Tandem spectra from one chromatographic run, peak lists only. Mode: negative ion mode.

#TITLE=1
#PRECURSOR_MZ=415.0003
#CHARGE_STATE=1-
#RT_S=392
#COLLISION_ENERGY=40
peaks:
374.987:10000
314.984:8878
354.988:8871
394.995:7655
326.985:7018
334.986:6173
240.988:6104
290.987:4863
218.788:4604
268.983:4558
328.980:4252
306.982:3507
270.999:3464
238.992:3065

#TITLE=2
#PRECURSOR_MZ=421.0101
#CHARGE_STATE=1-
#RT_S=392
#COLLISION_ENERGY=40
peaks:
253.217:10000
340.980:4746
152.995:3572
380.983:3279
400.997:3188
218.865:2778
78.958:2554
374.245:2512
360.994:2495
300.988:1810
266.986:1791
352.981:1708
320.995:1686
314.984:1670

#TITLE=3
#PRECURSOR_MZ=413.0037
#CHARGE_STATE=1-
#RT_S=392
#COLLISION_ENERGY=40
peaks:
352.981:10000
372.986:7192
392.991:6754
306.980:4044
312.988:3968
240.988:3642
264.988:3558
302.985:3503
332.993:3295
276.989:2939
304.981:2566
324.989:2391
219.016:2347
288.991:2172

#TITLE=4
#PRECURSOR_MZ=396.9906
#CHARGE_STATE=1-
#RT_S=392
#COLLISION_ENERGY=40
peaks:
396.987:10000
78.958:5610
290.985:4846
376.991:4751
356.984:4729
336.988:3479
240.987:3342
316.982:3279
288.987:3071
192.928:3025
268.981:2472
90.932:2343
146.922:2170
328.981:2142

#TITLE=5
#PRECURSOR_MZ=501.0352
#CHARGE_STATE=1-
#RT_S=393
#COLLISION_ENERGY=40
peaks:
218.221:10000
296.996:9082
276.988:7163
317.002:6289
290.986:5386
337.007:4939
356.979:3274
480.998:3250
440.993:3157
460.998:2747
357.016:2744
400.989:2688
376.980:2125
240.990:2003

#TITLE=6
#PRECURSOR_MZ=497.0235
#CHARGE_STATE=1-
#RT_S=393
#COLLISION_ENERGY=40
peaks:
218.032:10000
264.988:8738
218.059:8585
332.996:8585
312.990:8152
299.225:8133
477.002:7298
437.002:6259
78.958:5889
292.984:5844
352.989:5752
302.987:5701
376.986:5315
416.988:5163

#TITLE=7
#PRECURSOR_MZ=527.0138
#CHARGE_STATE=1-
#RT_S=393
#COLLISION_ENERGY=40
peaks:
527.012:10000
314.984:9443
218.039:7783
487.001:7554
342.983:6992
382.997:5767
362.988:5508
507.008:5161
467.005:4072
296.997:4067
262.993:3765
402.997:3743
264.989:3723
426.996:3640

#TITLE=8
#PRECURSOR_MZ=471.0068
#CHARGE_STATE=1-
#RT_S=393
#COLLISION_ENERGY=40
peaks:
471.005:10000
218.089:9814
390.979:6299
430.996:5303
451.000:4822
410.991:4426
314.984:4082
130.943:3477
342.984:2668
326.988:2664
278.988:2625
266.987:2539
115.919:2495
362.988:2415

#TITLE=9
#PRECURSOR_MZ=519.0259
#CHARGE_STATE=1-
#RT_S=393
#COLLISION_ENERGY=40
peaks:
134.046:10000
314.985:9541
334.992:4973
354.998:4263
375.005:3584
78.958:3413
219.275:2546
248.097:2146
395.008:2114
264.989:1901
219.248:1780
438.993:1296
479.003:1238
350.985:1179

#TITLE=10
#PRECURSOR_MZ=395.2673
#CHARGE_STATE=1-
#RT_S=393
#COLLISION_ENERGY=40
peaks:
395.268:10000
78.958:9595
227.201:3098
314.984:2769
374.989:2466
140.011:2411
354.982:2222
334.990:1656
240.989:1216
306.978:1025
268.982:935
326.986:919
146.938:632
190.928:619

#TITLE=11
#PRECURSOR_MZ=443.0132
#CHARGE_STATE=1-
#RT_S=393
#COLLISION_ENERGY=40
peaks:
402.983:10000
422.991:8029
102.956:7225
314.983:6482
382.989:6268
342.979:6254
362.985:4717
220.236:3775
290.988:3764
112.985:3438
220.209:3002
240.990:2861
276.990:2853
264.990:2368

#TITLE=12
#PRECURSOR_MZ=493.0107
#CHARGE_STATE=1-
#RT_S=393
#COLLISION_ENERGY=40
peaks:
217.924:10000
344.940:6965
227.201:6729
267.233:6707
152.995:5746
78.958:4816
452.993:4769
392.983:4448
412.993:4204
472.999:4133
364.985:3578
276.989:3364
372.988:2349
432.999:2257

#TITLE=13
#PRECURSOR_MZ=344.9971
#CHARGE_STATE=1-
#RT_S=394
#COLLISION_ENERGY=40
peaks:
264.987:10000
304.987:9663
324.988:9438
284.999:6548
256.981:4575
278.984:4041
276.989:3943
219.123:3728
228.988:3640
316.986:2329
240.989:2140
296.996:2119
266.988:1857
190.993:1802

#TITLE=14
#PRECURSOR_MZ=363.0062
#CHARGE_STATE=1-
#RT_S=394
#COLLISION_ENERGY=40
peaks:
302.983:10000
322.991:9002
342.984:6887
158.977:2589
256.984:2348
283.000:2135
314.984:1881
294.977:1872
266.986:1864
228.988:1806
252.988:1723
190.992:1677
220.169:1547
262.990:1472

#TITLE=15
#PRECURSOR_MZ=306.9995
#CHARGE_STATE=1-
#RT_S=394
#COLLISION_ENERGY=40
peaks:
266.985:10000
102.956:7075
286.990:4043
216.989:2211
247.001:1984
226.991:1764
240.989:1702
190.992:1443
238.992:1427
218.987:1220
112.984:1199
92.994:1110
278.984:1058
242.986:773

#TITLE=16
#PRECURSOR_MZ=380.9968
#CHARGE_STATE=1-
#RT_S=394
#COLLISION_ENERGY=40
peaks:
380.992:10000
340.980:9009
360.989:6040
300.988:4026
320.996:3970
290.984:3313
252.988:2798
280.980:2195
264.989:1936
266.985:1759
292.981:1757
272.995:1576
220.030:1547
152.995:1255

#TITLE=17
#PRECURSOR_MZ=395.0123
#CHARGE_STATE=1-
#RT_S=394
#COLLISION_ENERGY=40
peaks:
78.958:10000
227.201:4668
314.985:3599
354.982:3376
374.989:3086
334.991:2715
140.011:2573
240.989:1716
326.984:1348
306.978:1249
268.984:1221
190.928:1154
146.937:1136
102.947:1023

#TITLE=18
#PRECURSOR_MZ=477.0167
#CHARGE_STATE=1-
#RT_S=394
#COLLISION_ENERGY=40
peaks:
396.986:10000
376.980:8681
456.996:7592
436.995:6579
416.994:6525
264.990:6056
302.987:5126
312.993:4503
288.990:4466
332.998:4412
330.983:4322
300.990:4257
326.987:4120
292.983:3486

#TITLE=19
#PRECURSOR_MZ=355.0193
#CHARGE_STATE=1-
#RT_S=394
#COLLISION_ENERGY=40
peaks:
314.984:10000
334.992:7527
266.985:5562
294.982:4236
228.989:3335
274.993:2455
287.223:1949
216.989:1873
226.991:1603
244.983:1574
240.988:1564
190.992:1549
306.979:1498
178.991:1480

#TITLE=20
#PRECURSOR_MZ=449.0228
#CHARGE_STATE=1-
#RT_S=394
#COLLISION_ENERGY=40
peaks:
408.987:10000
428.987:8355
388.983:8129
368.975:7487
264.987:6250
240.988:5616
281.247:5474
302.987:4778
284.995:4703
290.986:4530
300.989:4530
305.000:4333
348.993:3901
252.989:3715

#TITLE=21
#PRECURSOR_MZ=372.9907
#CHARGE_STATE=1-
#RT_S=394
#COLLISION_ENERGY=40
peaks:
372.993:10000
352.981:7344
357.013:5254
332.996:4414
292.982:4390
312.988:3967
264.988:3816
266.986:3806
228.988:3235
225.008:2810
248.996:2341
216.989:2139
269.006:1783
208.976:1648

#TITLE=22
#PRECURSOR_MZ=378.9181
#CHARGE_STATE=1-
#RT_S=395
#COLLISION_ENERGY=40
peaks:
174.955:10000
146.960:5298
290.985:3528
338.984:3477
318.978:3303
358.991:2854
242.943:2074
218.942:1142
252.988:1031
298.993:780
240.989:754
271.000:637
118.965:570
250.992:555

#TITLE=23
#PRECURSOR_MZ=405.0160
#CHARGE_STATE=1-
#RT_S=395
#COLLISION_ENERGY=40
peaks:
364.983:10000
240.989:9618
384.990:9102
324.989:8433
217.983:6567
344.986:6085
281.003:5914
276.987:5827
260.995:4988
304.981:3799
278.984:3443
290.986:3111
316.988:3011
200.880:2866

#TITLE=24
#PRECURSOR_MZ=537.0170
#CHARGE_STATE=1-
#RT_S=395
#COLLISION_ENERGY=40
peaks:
352.982:10000
372.988:6362
392.994:4458
302.989:3337
517.012:3315
413.004:3042
78.958:2842
264.990:2349
456.994:2327
436.994:2283
496.996:2119
112.984:1841
433.008:1636
477.008:1600

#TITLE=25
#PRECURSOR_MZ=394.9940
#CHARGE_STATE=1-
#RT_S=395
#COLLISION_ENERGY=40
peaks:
78.958:10000
394.997:7217
227.201:6113
314.983:5522
374.987:5234
354.985:4387
334.991:3750
240.989:2825
140.010:2517
306.977:2328
268.983:1921
326.984:1838
102.947:1759
146.937:1696

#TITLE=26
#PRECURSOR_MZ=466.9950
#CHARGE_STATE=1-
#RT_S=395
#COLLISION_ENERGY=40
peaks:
466.992:10000
218.802:7456
302.983:6650
322.991:5464
446.985:5454
406.982:4316
426.986:4185
386.989:3604
338.989:3384
340.984:3357
290.986:3118
366.983:2925
276.989:2397
316.984:2378

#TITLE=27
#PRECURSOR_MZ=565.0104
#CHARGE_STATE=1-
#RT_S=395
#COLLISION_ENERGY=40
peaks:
320.996:10000
341.002:7710
565.007:7290
314.985:6802
300.989:6660
361.007:6304
352.984:5220
380.978:5146
302.987:5107
441.000:4534
264.990:3257
401.027:3164
78.958:2896
421.034:2795

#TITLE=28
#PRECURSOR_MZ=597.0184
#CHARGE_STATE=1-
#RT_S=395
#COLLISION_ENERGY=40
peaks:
373.009:10000
312.990:8174
364.985:7998
353.002:7109
326.986:5771
332.994:5713
412.981:5327
392.973:4734
452.995:4678
473.004:4658
224.801:4509
276.988:4136
228.989:3982
324.990:3774

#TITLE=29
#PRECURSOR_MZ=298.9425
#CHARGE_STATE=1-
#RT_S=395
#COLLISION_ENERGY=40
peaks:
298.942:10000
278.983:3916
79.956:2106
238.992:1143
232.984:938
98.954:925
259.000:925
204.989:792
154.992:656
116.994:634
282.995:559
190.992:523
218.987:500
228.989:484

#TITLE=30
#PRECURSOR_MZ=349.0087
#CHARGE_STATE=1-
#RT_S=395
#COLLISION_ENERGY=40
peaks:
328.979:10000
288.988:4935
308.995:4456
240.988:3616
268.982:3125
278.986:1516
300.991:1497
252.989:1372
280.984:1260
216.989:1009
282.981:939
264.989:866
116.995:857
92.994:807

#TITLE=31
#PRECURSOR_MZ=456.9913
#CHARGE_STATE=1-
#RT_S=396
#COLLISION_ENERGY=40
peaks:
456.996:10000
288.226:8921
218.059:6533
376.982:6270
436.988:5605
396.988:5327
416.985:4797
288.991:2991
264.988:2869
356.995:2771
302.987:2583
300.991:2527
330.984:2386
287.222:2205

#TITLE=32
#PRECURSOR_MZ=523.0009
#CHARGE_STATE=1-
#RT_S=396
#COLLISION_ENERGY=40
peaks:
287.223:10000
378.979:8604
455.242:6089
523.007:6025
295.265:4360
463.001:4338
502.997:4114
442.986:3838
398.984:3711
374.990:3354
482.998:3323
78.958:3186
302.986:2820
288.992:2764

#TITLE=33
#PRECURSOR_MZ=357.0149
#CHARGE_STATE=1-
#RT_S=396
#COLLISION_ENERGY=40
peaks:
316.980:10000
336.988:7671
266.986:4919
276.987:4021
296.996:3965
268.983:3013
240.988:2974
288.988:2198
290.985:1982
116.994:1790
92.995:1537
292.982:1489
202.992:1333
154.992:1311

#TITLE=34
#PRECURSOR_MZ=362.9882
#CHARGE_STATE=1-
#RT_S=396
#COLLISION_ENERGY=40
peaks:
362.991:10000
302.984:9512
322.991:8828
342.988:6460
158.977:3386
283.001:2350
256.983:2134
314.985:2031
266.986:1938
228.988:1798
226.965:1317
262.993:1307
130.982:1172
274.994:1146

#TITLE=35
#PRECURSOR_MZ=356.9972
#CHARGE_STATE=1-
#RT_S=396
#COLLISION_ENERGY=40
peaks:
316.980:10000
336.987:7007
266.986:5161
296.997:4204
268.983:3396
276.987:3230
240.988:2729
288.987:2422
218.827:1947
290.985:1938
116.994:1718
92.994:1476
292.984:1292
248.996:995

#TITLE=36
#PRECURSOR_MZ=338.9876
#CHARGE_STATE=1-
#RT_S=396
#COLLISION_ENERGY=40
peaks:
338.991:10000
278.983:6860
298.992:5474
318.985:5103
290.984:4395
96.959:2993
250.992:2161
92.994:1455
230.985:1394
116.995:1366
254.984:1324
218.868:1307
238.993:1198
204.989:1190

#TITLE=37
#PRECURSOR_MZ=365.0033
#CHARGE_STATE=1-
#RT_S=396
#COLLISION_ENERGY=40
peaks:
344.982:10000
324.987:9232
278.985:8404
276.988:7006
264.987:6037
304.988:5575
316.979:4514
266.985:4110
284.999:4071
256.980:3729
218.811:3700
228.988:3644
296.997:3644
240.988:3628

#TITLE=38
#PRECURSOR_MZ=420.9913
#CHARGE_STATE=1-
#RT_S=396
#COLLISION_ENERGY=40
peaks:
253.217:10000
420.993:5200
340.980:3872
152.995:3684
217.795:3247
400.997:2898
360.990:2546
78.958:2460
380.987:2452
352.982:1685
266.985:1520
300.989:1417
264.987:1412
320.996:1395

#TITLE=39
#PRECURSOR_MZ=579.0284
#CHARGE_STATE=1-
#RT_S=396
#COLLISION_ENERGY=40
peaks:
394.989:10000
326.984:9648
102.956:9375
374.989:9341
354.981:7612
414.998:6812
112.984:6577
346.993:6558
288.990:5820
238.931:5356
294.999:5034
559.008:4858
579.022:4495
455.012:4424

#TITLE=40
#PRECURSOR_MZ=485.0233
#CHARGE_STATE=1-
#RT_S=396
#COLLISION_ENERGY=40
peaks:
287.223:10000
288.226:3257
78.958:3230
340.981:2883
464.996:2394
290.987:2303
424.991:2290
444.999:2228
404.990:1736
288.990:1577
360.994:1519
376.988:1510
384.994:1497
380.995:1486

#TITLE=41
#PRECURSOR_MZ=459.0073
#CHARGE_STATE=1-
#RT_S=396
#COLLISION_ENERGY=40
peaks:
419.000:10000
438.989:8969
378.981:8571
398.992:8198
358.992:7504
354.977:7453
302.986:7004
338.986:6810
352.987:6294
350.989:4949
330.981:3885
264.989:3729
288.988:3520
292.983:3272

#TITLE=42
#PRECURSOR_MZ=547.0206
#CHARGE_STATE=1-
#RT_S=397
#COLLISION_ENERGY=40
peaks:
314.985:10000
342.976:7290
206.897:6055
382.993:4980
303.003:4624
402.995:4597
323.011:4568
362.987:4531
466.993:4397
264.989:3872
363.029:3098
282.998:3069
78.958:2971
332.995:2969

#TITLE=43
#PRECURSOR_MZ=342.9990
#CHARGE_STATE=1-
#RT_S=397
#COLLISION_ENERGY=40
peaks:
302.983:10000
322.991:8264
206.897:6154
218.013:3544
216.989:2965
262.993:2615
138.909:2225
282.980:2067
274.885:1982
283.002:1978
256.984:1796
234.998:1647
266.984:1644
252.989:1641

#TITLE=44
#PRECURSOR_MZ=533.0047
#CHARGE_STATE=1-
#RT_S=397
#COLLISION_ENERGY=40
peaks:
296.267:10000
464.288:5557
288.989:4583
533.008:4402
308.996:3933
349.008:3894
329.004:3550
295.264:3276
302.987:3149
340.984:2939
368.978:2617
513.015:2484
290.985:2318
473.001:1705

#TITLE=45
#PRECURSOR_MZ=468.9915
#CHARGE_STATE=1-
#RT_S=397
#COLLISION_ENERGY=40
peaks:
284.994:10000
264.989:9792
305.001:7906
448.993:7650
388.986:7491
428.984:6770
325.006:5604
278.986:5311
408.990:5012
368.990:4512
348.992:4344
340.986:4212
344.977:3715
345.015:3535

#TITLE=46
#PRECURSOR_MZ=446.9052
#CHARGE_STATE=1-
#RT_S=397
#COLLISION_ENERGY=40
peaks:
174.955:10000
242.943:4207
146.960:3984
218.204:3027
406.988:2256
386.988:2061
426.984:1957
340.980:1620
366.982:1492
290.986:1315
302.987:1172
298.992:1146
300.990:1135
252.990:1053

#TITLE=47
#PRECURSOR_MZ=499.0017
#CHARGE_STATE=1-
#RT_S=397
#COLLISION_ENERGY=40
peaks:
498.999:10000
314.986:9849
334.993:6255
478.996:6230
438.992:5361
418.992:5137
264.990:4805
354.997:4578
458.999:4495
375.000:4470
290.987:4187
112.984:3630
352.988:3296
246.998:3125

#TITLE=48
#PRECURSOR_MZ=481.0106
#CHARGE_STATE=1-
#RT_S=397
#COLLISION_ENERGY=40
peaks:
296.995:10000
400.994:9739
440.992:9511
420.992:9243
460.996:8982
380.984:7980
290.986:7777
312.992:7675
316.997:7362
240.989:7219
314.986:7174
276.989:7113
252.989:6437
272.996:5871

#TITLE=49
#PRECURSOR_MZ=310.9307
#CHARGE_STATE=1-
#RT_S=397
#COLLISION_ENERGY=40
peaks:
174.955:10000
146.960:5542
290.982:3335
250.993:1249
271.001:1136
118.965:866
121.028:726
240.988:693
242.943:647
202.992:629
222.999:624
230.987:433

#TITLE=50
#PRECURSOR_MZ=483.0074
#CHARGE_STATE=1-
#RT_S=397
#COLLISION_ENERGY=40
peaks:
483.000:10000
290.985:9033
402.976:7002
318.979:6694
422.989:5571
462.994:5464
442.994:4973
338.988:4221
285.206:3774
279.004:3647
240.989:3557
326.988:3254
382.995:3252
238.992:3235

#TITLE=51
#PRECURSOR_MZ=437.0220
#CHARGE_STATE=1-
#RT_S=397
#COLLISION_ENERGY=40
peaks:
268.236:10000
376.981:5610
416.983:4949
272.995:4749
219.217:4270
290.985:4270
396.994:4155
356.985:3618
252.990:3562
293.002:3408
336.988:3240
288.987:3179
326.986:3169
267.233:3013

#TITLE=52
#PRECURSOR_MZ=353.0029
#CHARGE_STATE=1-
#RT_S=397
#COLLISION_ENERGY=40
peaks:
266.985:10000
332.984:8499
312.988:7664
264.988:6780
292.981:5778
216.988:5051
284.996:3371
228.988:2816
96.959:2786
102.947:2763
248.997:2514
304.986:2496
146.938:2447
148.956:2381

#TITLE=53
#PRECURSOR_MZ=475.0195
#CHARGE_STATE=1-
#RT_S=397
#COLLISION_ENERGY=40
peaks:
219.175:10000
414.980:7972
374.987:7620
454.994:7586
434.982:6566
326.988:5680
394.995:5525
354.982:4899
302.987:3871
290.985:3380
68.995:2890
276.990:2657
386.989:2433
338.988:2137

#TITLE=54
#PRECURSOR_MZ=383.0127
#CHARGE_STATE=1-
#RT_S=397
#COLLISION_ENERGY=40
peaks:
302.984:10000
322.991:8511
342.989:7520
362.989:7411
314.984:6243
219.194:4071
228.988:3123
266.983:2546
283.000:2188
278.986:2177
178.992:2165
274.994:2138
256.985:2015
216.990:1940

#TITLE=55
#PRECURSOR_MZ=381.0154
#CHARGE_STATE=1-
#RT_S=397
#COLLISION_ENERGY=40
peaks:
340.980:10000
360.989:5419
300.988:4006
290.985:3397
320.995:3237
252.987:2758
219.864:2150
266.986:2079
264.988:1959
228.989:1683
280.979:1434
294.980:1410
292.984:1237
314.984:1214

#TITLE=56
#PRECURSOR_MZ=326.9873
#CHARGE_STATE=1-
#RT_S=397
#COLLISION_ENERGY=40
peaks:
326.983:10000
306.976:5146
278.984:2341
240.988:2177
266.988:1611
146.937:1340
102.948:1339
238.992:1331
286.994:1241
258.997:1065
247.001:1036
226.992:1021
190.992:967
190.927:959

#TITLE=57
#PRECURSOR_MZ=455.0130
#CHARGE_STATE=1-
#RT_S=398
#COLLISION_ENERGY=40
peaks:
287.223:10000
290.986:1212
269.212:894
414.987:833
435.000:751
330.998:697
285.207:643
310.992:634
374.985:596
78.958:577
394.989:556
354.980:509
326.984:484
240.989:458

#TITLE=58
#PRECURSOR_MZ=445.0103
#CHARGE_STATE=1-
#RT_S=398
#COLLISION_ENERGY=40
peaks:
364.979:10000
404.988:8874
424.992:8789
384.985:7007
290.985:6246
324.992:3781
252.989:3461
376.986:3144
318.982:3090
276.991:3067
344.996:2801
288.990:2752
338.988:2671
104.953:2413

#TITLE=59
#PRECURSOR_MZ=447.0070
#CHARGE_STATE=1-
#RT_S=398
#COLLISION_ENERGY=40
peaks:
174.955:10000
146.960:5244
242.943:5112
386.986:2308
406.987:2218
220.162:2047
290.985:1960
426.987:1942
366.988:1768
338.983:1548
340.986:1348
252.990:1335
298.993:1300
346.991:1135

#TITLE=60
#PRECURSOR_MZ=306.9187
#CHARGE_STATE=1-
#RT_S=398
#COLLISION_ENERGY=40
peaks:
266.984:10000
102.956:9727
286.990:5034
216.988:2483
240.988:2148
247.002:1986
226.992:1818
238.992:1761
278.984:1729
218.985:1565
112.984:1443
190.991:1131
92.994:798
258.999:748

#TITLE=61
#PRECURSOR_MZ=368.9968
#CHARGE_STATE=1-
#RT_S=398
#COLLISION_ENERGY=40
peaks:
328.981:10000
348.987:6742
288.987:3932
308.995:2588
300.989:2478
164.926:2394
252.989:2208
280.979:1932
219.771:1737
216.988:1611
213.164:1595
340.982:1499
264.990:1380
240.990:1325

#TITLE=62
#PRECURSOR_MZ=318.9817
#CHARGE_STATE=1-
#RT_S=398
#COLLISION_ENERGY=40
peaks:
278.983:10000
318.985:9482
298.992:7583
290.985:2490
116.994:2380
250.992:1824
232.984:1790
259.001:1761
238.991:1676
204.988:1665
202.992:1593
154.992:1405
92.995:1337
254.986:1187

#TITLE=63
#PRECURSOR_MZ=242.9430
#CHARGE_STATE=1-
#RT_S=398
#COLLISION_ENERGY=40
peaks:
174.955:10000
146.960:7612
118.965:1763
202.992:546
223.001:503

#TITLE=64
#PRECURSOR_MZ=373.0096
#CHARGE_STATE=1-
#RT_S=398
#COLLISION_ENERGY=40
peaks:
352.980:10000
266.986:5883
312.988:5663
357.014:5640
292.983:4761
332.990:4735
264.988:4598
228.988:4095
220.127:3002
225.007:2934
208.975:2761
284.997:2710
248.996:2545
216.988:2297

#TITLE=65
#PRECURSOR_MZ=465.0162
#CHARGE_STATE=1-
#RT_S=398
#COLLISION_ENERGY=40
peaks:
296.267:10000
295.264:2515
267.234:1348
297.270:826
78.958:647
267.197:566
444.999:507
424.991:413

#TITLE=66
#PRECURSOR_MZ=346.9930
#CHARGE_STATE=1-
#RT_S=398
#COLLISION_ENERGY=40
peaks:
346.992:10000
306.978:6367
326.985:5229
278.983:2898
240.989:2815
219.761:1257
286.994:1044
238.992:839
258.997:713
298.991:701
116.994:671
276.988:657
190.991:641
256.982:608

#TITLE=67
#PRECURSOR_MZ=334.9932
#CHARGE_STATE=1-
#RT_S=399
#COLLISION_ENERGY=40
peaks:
334.991:10000
314.984:8428
294.976:5259
266.985:4646
228.988:3667
130.943:3472
115.919:2893
216.989:1757
274.992:1606
178.991:1293
264.990:1256
100.932:1243
226.991:1204
244.984:1091

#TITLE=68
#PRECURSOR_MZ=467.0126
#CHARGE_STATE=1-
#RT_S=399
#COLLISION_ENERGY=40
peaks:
446.997:10000
426.990:9974
302.985:9809
386.986:8785
322.990:7999
366.985:7313
290.986:6810
340.984:6467
406.991:5894
338.986:5829
298.993:4434
272.995:4219
228.989:4082
299.223:3980

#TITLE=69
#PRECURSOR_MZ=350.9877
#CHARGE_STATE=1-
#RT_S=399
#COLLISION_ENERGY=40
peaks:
350.993:10000
290.984:6948
330.988:4353
310.993:4116
302.984:2832
216.989:1813
264.989:1586
262.994:1541
214.994:1433
266.986:1338
240.989:1315
271.000:1268
250.994:1191
178.992:1113

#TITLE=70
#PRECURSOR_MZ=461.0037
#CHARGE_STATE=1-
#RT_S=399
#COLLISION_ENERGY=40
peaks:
420.989:10000
400.982:9395
440.988:8076
380.975:6691
352.986:5670
360.995:4597
312.990:4027
276.989:3596
340.983:3587
314.987:3197
278.985:3181
296.995:3181
264.988:3002
268.986:2677

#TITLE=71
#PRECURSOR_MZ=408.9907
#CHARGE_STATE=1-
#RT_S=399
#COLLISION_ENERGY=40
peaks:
408.989:10000
368.983:4702
388.988:4231
304.981:4209
218.930:3354
340.980:3081
328.988:2568
241.180:2417
300.987:2090
252.986:1951
302.984:1914
280.980:1808
348.990:1755
324.987:1672

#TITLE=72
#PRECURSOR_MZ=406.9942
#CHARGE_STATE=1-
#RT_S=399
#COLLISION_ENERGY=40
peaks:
406.996:10000
386.989:7910
366.981:7764
326.984:6040
346.990:5669
218.184:4985
152.995:3784
290.986:3250
318.977:2632
338.984:2576
252.990:1885
240.990:1655
316.984:1636
286.995:1578

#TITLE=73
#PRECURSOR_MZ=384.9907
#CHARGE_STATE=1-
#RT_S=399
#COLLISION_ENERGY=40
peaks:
112.984:10000
384.993:2134
364.982:1421
248.960:1368
180.972:1283
278.985:992
344.984:957
324.987:753
276.988:641
304.987:495
217.890:467
240.988:425
217.918:416
316.980:414

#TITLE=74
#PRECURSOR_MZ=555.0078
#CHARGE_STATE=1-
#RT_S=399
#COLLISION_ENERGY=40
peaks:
218.760:10000
267.233:8145
555.010:6475
390.976:5464
410.990:4387
454.993:3716
340.983:3428
152.995:2874
78.958:2793
450.998:2659
350.988:2622
290.984:2294
474.996:2235
535.000:2219

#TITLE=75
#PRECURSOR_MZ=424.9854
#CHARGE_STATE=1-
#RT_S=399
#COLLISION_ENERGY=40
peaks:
364.981:10000
384.988:6988
217.747:5538
404.992:5503
324.988:4264
227.201:3505
276.987:3354
290.986:3265
344.991:2837
314.987:2583
217.774:2554
268.984:2439
288.990:2221
68.995:1952

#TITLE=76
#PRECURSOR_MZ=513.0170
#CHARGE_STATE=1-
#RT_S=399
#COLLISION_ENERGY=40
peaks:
218.015:10000
473.001:3552
152.995:3337
288.990:3262
452.988:3064
493.003:2871
308.995:2820
432.996:2783
392.983:2620
329.000:2469
112.985:2302
290.987:2252
78.958:2244
412.988:2177

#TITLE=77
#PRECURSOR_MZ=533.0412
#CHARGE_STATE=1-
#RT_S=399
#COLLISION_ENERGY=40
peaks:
288.990:10000
308.994:9053
296.266:8342
329.003:7849
349.009:7451
217.998:7025
340.984:6874
493.003:6106
389.022:5832
368.977:5821
302.988:5703
369.016:5619
412.991:5476
452.986:5090

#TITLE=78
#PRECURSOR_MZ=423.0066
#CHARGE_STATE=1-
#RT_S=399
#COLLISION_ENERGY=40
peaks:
278.984:10000
402.991:9891
342.979:9435
314.985:8284
362.983:7806
298.991:7755
382.990:7223
255.233:6180
254.221:3820
318.999:3740
358.993:3358
276.990:2775
266.987:2545
284.975:2491

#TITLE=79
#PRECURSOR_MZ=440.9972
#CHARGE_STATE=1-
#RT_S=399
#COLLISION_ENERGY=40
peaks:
440.994:10000
316.981:5615
420.987:4868
266.986:4705
400.981:4226
219.243:4207
336.987:4153
380.984:3970
314.985:3120
352.982:2837
340.987:2542
243.196:2534
360.995:2454
292.986:2443

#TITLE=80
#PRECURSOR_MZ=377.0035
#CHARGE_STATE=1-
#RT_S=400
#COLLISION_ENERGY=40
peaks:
331.152:10000
356.985:5462
316.988:4878
292.982:4780
336.988:4602
240.988:4397
290.986:4284
288.988:3256
268.985:3123
313.142:2751
358.994:2736
151.075:2691
276.987:2434
242.985:2248

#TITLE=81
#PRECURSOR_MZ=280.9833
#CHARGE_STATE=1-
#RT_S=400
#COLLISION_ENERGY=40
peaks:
280.984:10000
240.988:5645
260.999:3123
232.983:1505
218.008:1486
204.989:1431
116.995:764
252.987:708
221.004:707
96.959:660
166.992:621
194.986:620
216.989:612
213.149:402

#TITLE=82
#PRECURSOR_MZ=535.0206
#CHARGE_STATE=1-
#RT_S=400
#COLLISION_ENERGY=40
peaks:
515.011:10000
302.986:8528
350.989:8504
494.999:8095
264.989:7482
390.982:6340
474.999:6177
454.990:5943
290.984:5863
434.990:5712
370.995:5652
386.988:5585
240.989:5243
338.986:5223

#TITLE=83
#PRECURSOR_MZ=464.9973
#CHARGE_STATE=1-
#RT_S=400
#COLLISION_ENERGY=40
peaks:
296.267:10000
295.264:2527
267.197:1787
267.233:1575
465.002:937
297.270:837
78.958:674
364.979:528
424.985:479
384.991:417

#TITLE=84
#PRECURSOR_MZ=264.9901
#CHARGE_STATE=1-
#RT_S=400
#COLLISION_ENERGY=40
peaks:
264.988:10000
216.989:4417
244.982:4209
178.992:2148
224.995:773
112.984:549
197.001:417
128.994:412
176.994:384
196.868:347
214.991:343
116.994:307
204.989:293
115.919:259

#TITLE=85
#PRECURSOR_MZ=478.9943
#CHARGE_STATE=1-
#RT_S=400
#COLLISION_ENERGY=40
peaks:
217.766:10000
206.896:4563
459.000:4138
398.988:3594
418.986:3110
352.987:2976
438.992:2644
378.984:2559
302.988:2360
274.886:2039
264.989:2002
314.985:1871
68.995:1718
350.986:1692

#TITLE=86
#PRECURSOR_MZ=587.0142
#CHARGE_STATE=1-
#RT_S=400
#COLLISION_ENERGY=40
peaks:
218.150:10000
402.977:4238
422.989:2905
352.983:1895
442.991:1692
567.009:1659
68.994:1285
463.004:1245
314.987:1155
288.988:1093
228.989:1049
210.998:1038
216.988:1015
492.919:977

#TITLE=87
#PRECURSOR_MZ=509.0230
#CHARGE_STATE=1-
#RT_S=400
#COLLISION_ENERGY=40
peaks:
448.995:10000
468.999:9945
218.140:8761
428.985:8449
174.955:8176
304.914:8176
488.999:7662
276.988:5725
302.986:5444
364.987:5031
408.981:4949
388.988:4910
304.981:4540
344.996:4291

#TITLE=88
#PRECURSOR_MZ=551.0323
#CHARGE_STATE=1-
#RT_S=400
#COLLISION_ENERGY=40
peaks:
326.986:10000
346.991:8008
366.998:4958
387.003:4312
340.984:3474
407.010:3386
276.990:2805
531.008:2188
490.998:2086
450.992:1962
470.991:1926
410.992:1924
364.983:1923
338.987:1770

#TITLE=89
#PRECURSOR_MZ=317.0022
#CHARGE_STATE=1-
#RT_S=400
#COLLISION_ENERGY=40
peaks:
112.984:10000
180.972:915
296.996:671
276.988:646
266.986:508
256.982:457

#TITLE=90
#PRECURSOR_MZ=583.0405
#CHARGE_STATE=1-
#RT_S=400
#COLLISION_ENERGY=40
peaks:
174.955:10000
242.943:4744
146.960:4431
338.984:3845
358.992:2993
310.932:2478
378.996:2465
219.968:2242
399.003:2075
419.011:1926
352.985:1409
302.986:1368
288.989:1188
219.994:1103

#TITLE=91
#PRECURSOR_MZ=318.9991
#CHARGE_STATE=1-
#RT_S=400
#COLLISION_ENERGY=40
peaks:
278.983:10000
298.993:6914
290.985:2421
116.994:2383
232.984:2216
258.999:2070
250.992:2000
204.989:1702
154.992:1541
238.992:1459
182.987:1418
202.992:1349
92.995:1338
112.985:1202

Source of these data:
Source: Edwardsiella tarda
Mass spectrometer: Agilent 6470A
Material: Bacterial cells
Time: 5 h
Treatment: exogenous L-arginine
Strain: ATCC 15947
Medium: M9 minimal medium
Run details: sample source: Wild-type
Data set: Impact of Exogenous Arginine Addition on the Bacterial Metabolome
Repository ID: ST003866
